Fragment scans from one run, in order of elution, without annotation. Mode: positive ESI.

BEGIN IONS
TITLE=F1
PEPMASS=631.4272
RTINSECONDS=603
389.247 100
453.287 87
424.267 86
447.284 79
117.090 71
380.240 58
438.281 53
419.255 52
175.130 51
505.324 49
361.218 46
511.827 45
598.389 43
511.329 42
395.746 41
331.205 40
351.217 39
482.811 39
482.306 38
491.305 37
402.255 34
395.245 33
END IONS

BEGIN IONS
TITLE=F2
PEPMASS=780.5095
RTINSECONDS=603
780.511 100
731.487 4
731.804 4
732.146 4
117.090 3
476.281 2
732.797 2
777.812 2
463.277 2
702.455 2
732.481 2
439.259 2
733.472 2
679.436 2
475.298 2
99.079 2
157.119 2
769.490 2
158.090 2
417.261 2
446.269 2
381.229 2
END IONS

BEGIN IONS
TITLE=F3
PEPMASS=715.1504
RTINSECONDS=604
712.129 100
712.458 68
711.795 67
711.456 51
505.329 40
447.285 39
389.245 34
712.804 32
313.194 31
621.408 24
570.364 23
679.453 22
467.308 20
563.367 19
541.338 19
186.123 19
380.742 18
133.084 18
409.758 18
367.217 18
380.238 18
496.825 17
END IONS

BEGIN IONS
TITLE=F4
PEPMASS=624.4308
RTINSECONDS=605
624.430 100
622.036 34
540.011 5
389.255 3
375.238 3
447.297 2
558.020 2
477.993 2
393.976 2
433.280 2
409.269 2
429.288 2
563.382 2
541.017 2
607.418 1
505.344 1
621.422 1
455.996 1
233.184 1
313.194 1
117.094 1
157.125 1
END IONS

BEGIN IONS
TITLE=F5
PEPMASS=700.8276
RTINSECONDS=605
697.133 100
697.473 85
621.424 58
447.298 53
697.806 52
438.287 51
698.983 44
505.337 40
409.269 39
380.246 39
577.377 36
490.818 36
519.340 36
461.294 34
389.254 32
698.139 31
563.381 31
698.479 31
175.134 29
525.859 29
374.234 29
490.315 28
END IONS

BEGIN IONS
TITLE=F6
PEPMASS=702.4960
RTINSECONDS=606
702.496 100
447.309 2
432.288 2
563.394 2
403.261 2
380.256 1
377.228 1
389.265 1
461.305 1
374.238 1
505.352 1
679.488 1
87.050 1
699.492 1
439.292 1
490.334 1
133.090 1
345.216 1
438.302 1
233.185 1
433.290 1
117.096 1
END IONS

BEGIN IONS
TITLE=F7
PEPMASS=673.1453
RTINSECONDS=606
673.143 100
108.089 3
671.460 3
117.095 2
505.348 2
447.307 2
380.256 2
419.277 2
624.781 2
624.443 2
621.436 2
446.300 2
388.255 2
417.777 1
491.329 1
431.279 1
563.391 1
389.264 1
391.245 1
405.257 1
175.138 1
438.296 1
END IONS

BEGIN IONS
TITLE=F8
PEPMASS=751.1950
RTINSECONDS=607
751.196 100
702.827 5
702.497 4
702.163 4
461.305 2
133.091 2
731.843 2
475.319 2
703.166 2
446.302 2
463.305 2
555.875 2
687.827 2
402.269 1
749.206 1
687.471 1
175.139 1
449.282 1
377.224 1
432.788 1
697.474 1
439.290 1
END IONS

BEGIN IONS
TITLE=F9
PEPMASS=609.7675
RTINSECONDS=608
609.767 100
505.352 3
561.387 2
447.307 2
389.265 2
371.252 2
429.299 2
438.803 2
563.399 2
438.300 2
448.313 2
255.169 1
117.094 1
186.129 1
108.089 1
506.348 1
445.291 1
409.780 1
313.209 1
467.319 1
409.277 1
END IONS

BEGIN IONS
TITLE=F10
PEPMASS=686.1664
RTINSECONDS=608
447.308 100
505.350 96
389.264 84
563.394 83
682.813 82
682.470 79
621.435 76
681.466 75
683.141 73
679.485 70
438.302 69
449.282 67
439.293 67
683.476 67
409.277 63
410.272 61
313.208 58
680.484 54
117.093 52
496.844 52
497.334 51
186.130 50
END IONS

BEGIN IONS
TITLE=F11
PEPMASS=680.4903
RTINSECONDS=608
177.117 100
410.270 98
447.308 96
468.312 93
380.255 91
497.337 87
391.242 85
449.289 83
409.279 82
505.353 78
117.094 76
175.138 71
333.200 70
439.296 70
497.839 68
389.263 61
115.080 59
439.791 59
526.357 58
409.778 54
351.236 50
438.800 49
END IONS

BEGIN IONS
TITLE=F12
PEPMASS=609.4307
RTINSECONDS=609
609.431 100
447.306 5
409.282 3
389.264 2
467.321 2
563.393 2
438.300 1
505.347 1
506.354 1
467.822 1
503.332 1
371.247 1
331.220 1
351.237 1
175.139 1
233.178 1
255.164 1
380.253 1
END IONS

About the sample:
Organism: Mus musculus
MS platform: maXis
Method: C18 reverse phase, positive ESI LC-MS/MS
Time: day after treatment: d16
Treatment: drinking water only (control)
Treatment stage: Post-treatment
Material: feces
Tags: Metabolomics
